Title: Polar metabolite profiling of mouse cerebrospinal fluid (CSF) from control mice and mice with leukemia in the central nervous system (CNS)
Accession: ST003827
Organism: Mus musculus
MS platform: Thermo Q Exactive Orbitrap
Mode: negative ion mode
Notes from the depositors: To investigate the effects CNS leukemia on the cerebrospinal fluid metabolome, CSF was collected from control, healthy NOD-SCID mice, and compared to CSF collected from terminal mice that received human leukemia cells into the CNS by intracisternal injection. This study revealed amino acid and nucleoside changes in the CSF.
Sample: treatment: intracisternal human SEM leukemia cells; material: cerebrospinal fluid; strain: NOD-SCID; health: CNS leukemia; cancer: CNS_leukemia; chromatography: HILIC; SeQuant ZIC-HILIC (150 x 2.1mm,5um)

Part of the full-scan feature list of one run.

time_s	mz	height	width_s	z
493	101.024	9.4e6	40	1
495	335.043	5.7e8	14	1
495	334.047	1.4e8	14	-
495	369.014	1.3e7	19	1
495	291.053	7.4e6	15	1
496	103.004	1.2e8	13	-
498	88.004	2.4e7	30	-
499	154.015	3.3e7	43	-
499	222.062	1.6e7	10	-
499	153.031	7.6e6	37	-
503	394.966	3.9e8	3	1
503	153.997	6.3e7	56	-
503	306.986	4.4e7	3	1
503	257.982	2.5e7	3	1
503	136.033	1.6e7	8	-
503	101.024	1.0e7	10	-
503	201.041	6.9e6	17	-
504	133.014	1.3e7	33	-
504	154.998	7.1e6	30	-
506	201.052	1.1e8	10	1
506	173.009	1.6e7	32	-
507	365.084	1.1e7	11	1
509	394.966	1.2e8	3	1
509	96.970	1.9e7	8	-
509	306.986	1.3e7	3	-
509	291.084	7.1e6	19	-
511	101.024	1.1e7	14	-
511	336.062	1.0e7	19	-
512	165.040	3.6e8	11	1
512	327.057	7.0e7	12	-
512	309.064	6.2e7	13	1
512	337.059	4.6e7	24	-
512	135.024	2.1e7	8	-
512	299.062	1.8e7	11	1
512	329.073	1.6e7	8	1
512	308.067	1.4e7	14	-
512	163.018	1.2e7	10	-
512	104.007	1.1e7	14	-
512	487.040	1.1e7	10	1
512	134.987	5.9e6	8	-
513	279.053	3.6e8	13	1
513	278.057	8.7e7	13	-
513	459.045	1.0e7	7	1
513	323.008	8.4e6	10	-
513	295.013	5.8e6	7	-
514	135.030	2.9e9	13	-
514	163.025	1.4e9	16	1
514	103.004	3.2e8	14	-
514	137.034	3.0e7	13	-
514	96.970	2.3e7	5	-
514	75.009	1.7e7	13	-
514	313.024	1.6e7	10	1
514	341.019	1.4e7	15	-
514	271.067	1.3e7	8	1
514	117.019	8.4e6	10	-
514	328.061	8.1e6	11	-
515	136.033	1.3e8	11	-
515	135.035	1.9e7	13	-
515	135.025	1.7e7	13	-
515	135.037	7.0e6	11	-
515	135.072	6.9e6	8	-
517	135.026	1.3e7	6	-
517	163.019	6.7e6	8	-
518	307.048	2.8e8	24	1
518	306.052	7.1e7	24	-
518	323.062	1.2e7	13	1
518	321.083	8.9e6	10	1
520	394.966	3.5e8	3	1
520	306.986	4.0e7	3	1
520	96.970	3.2e7	13	-
520	310.050	9.7e6	7	1
520	145.006	8.7e6	13	-
522	309.047	8.4e7	7	-
522	190.036	6.2e7	13	1
522	281.051	3.4e7	12	-
522	226.938	8.4e6	8	-
522	224.941	8.2e6	8	-
523	105.019	4.7e7	6	-
523	129.019	3.1e7	6	-
523	407.065	1.6e7	7	1
523	379.070	1.2e7	8	1
523	144.967	8.4e6	8	-
523	289.038	7.6e6	6	1
524	235.046	5.4e7	8	1
524	317.033	7.5e6	6	1
525	145.008	2.5e7	10	-
525	145.019	2.2e7	13	-
525	145.060	8.5e6	6	-
525	217.036	7.1e6	10	-
526	285.025	1.4e7	17	1
526	146.017	2.1e8	10	-
526	291.036	6.1e7	11	1
526	435.059	9.2e6	10	1
526	364.042	6.1e6	11	1
528	394.966	1.1e8	3	1
528	306.986	1.1e7	3	1
528	145.014	3.7e9	14	-
528	115.004	9.1e7	11	-
528	180.991	7.2e7	14	1
528	147.018	3.8e7	11	-
528	71.014	1.0e7	16	-
529	362.042	1.3e7	12	-
530	363.038	5.2e7	11	-
530	391.033	5.2e7	6	-
530	337.042	4.5e7	10	1
530	145.009	2.4e7	8	-
530	182.988	2.3e7	14	1
530	87.009	1.8e7	11	-
530	390.037	1.3e7	6	-
530	142.999	1.1e7	19	-
530	99.009	9.6e6	13	-
530	192.023	7.5e6	14	-
531	191.020	1.2e8	14	-
531	129.019	8.9e7	13	1
531	383.047	3.1e7	8	1
531	392.036	6.3e6	7	-
533	305.052	3.2e7	13	-
533	231.051	2.2e7	9	-
533	183.007	1.1e7	32	-
533	379.033	6.9e6	8	1
534	394.966	2.7e8	3	1
534	306.986	2.9e7	3	1
534	98.967	1.4e7	30	-
534	308.099	7.4e6	13	-
534	325.042	7.2e6	8	1
534	366.057	6.2e6	10	-
534	152.996	5.8e6	29	-
537	365.054	5.3e7	10	-
537	364.058	1.3e7	10	-
538	215.033	1.0e8	29	-
538	96.970	4.5e7	22	-
538	309.064	3.8e7	19	-
538	217.030	3.5e7	25	-
538	311.062	1.7e7	11	1
538	231.062	1.0e7	11	1
538	308.068	9.4e6	19	-
538	234.062	9.3e6	8	1
538	334.076	7.5e6	17	1
539	161.009	6.1e7	17	1
539	87.009	3.2e7	17	-
539	179.020	1.1e7	16	-
539	195.051	9.5e6	13	1
539	165.033	7.7e6	6	-
539	165.048	6.7e6	11	-
539	216.036	6.3e6	30	-
540	331.089	7.2e6	8	-
541	165.041	1.0e9	11	1
541	339.075	3.6e8	12	1
541	338.078	9.0e7	12	-
541	353.054	2.6e7	16	-
541	352.058	7.0e6	15	-
542	293.052	1.2e7	27	-
542	341.079	9.1e6	13	-
542	165.034	6.2e6	13	-
543	394.966	9.9e7	3	1
543	306.986	8.5e6	3	-
545	337.059	3.8e7	21	1
545	129.020	2.3e7	6	-
545	89.024	2.2e7	29	1
545	353.090	6.0e6	16	-
547	336.063	9.3e6	19	-
548	439.091	1.1e7	10	1
549	265.057	2.6e7	13	-
549	106.996	1.2e7	25	-
549	113.024	6.9e6	27	-
550	419.064	6.8e6	10	-
552	245.030	2.1e7	18	1
552	349.078	1.1e7	33	-
552	307.048	8.2e6	15	1
555	337.042	8.5e6	20	1
555	119.035	1.7e7	10	-
555	127.004	8.2e6	105	-
555	71.014	6.9e6	46	-
557	394.966	4.8e8	3	1
557	145.062	5.9e7	13	1
557	306.986	4.3e7	3	1
557	101.024	3.2e7	21	1
557	257.982	1.6e7	3	-
557	106.996	1.5e7	83	-
557	363.038	7.8e6	16	1
557	169.992	6.2e6	6	-
558	217.036	9.7e6	14	1
560	217.047	2.0e7	11	1
561	124.007	2.3e7	13	-
561	100.040	9.9e6	64	-
563	175.025	3.5e8	8	-
563	94.981	8.4e6	21	-
564	367.053	4.4e7	16	1
564	375.038	9.3e6	12	-
566	176.028	2.4e7	13	-
568	409.100	1.3e7	59	1
569	379.089	1.7e7	24	1
571	394.966	8.9e7	3	1
571	306.986	9.1e6	3	1
572	101.024	1.5e7	22	-
572	96.970	1.4e7	46	-
572	261.073	9.1e6	12	1
575	291.036	9.3e6	13	-
577	229.977	5.9e6	13	-
577	182.010	5.8e6	14	-
